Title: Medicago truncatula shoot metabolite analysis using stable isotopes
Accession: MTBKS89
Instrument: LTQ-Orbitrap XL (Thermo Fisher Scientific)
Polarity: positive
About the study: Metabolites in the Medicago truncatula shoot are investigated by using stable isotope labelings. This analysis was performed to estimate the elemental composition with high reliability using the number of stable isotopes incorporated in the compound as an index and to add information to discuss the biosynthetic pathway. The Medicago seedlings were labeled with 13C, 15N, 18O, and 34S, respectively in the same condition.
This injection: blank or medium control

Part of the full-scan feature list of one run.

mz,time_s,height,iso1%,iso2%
303.884,986,1.2e4,-,-
277.965,986,1.1e4,-,-
576.925,986,1.0e4,-,-
145.930,986,9.8e3,-,-
120.057,986,7.8e3,-,-
577.072,988,1.0e4,-,-
256.146,990,1.3e4,-,-
394.301,990,1.1e4,-,-
576.912,990,8.5e3,-,-
100.076,993,1.1e4,-,-
288.920,993,1.1e4,-,-
200.282,995,1.3e4,-,-
153.033,1000,7.9e3,-,-
576.720,1002,1.0e4,-,-
576.774,1002,8.9e3,-,-
391.275,1002,7.7e3,-,-
576.795,1007,1.0e4,-,-
222.149,1007,8.7e3,-,-
183.988,1007,8.1e3,-,-
464.358,1009,3.0e4,-,-
191.041,1016,1.1e4,-,-
264.084,1016,8.9e3,-,-
222.128,1019,1.4e4,-,-
210.024,1019,1.2e4,-,-
190.002,1019,7.8e3,-,-
167.009,1021,1.0e4,-,-
576.858,1021,8.5e3,-,-
116.053,1024,2.1e4,-,-
195.091,1024,1.3e4,-,-
238.201,1024,1.1e4,-,-
195.084,1024,9.8e3,-,-
233.984,1024,8.0e3,-,-
259.941,1024,8.0e3,-,-
202.014,1026,2.2e4,-,-
158.964,1026,1.8e4,-,-
200.996,1026,1.6e4,-,-
182.139,1026,7.9e3,-,-
179.064,1028,2.3e4,-,-
577.069,1030,9.7e3,-,-
239.162,1030,8.6e3,-,-
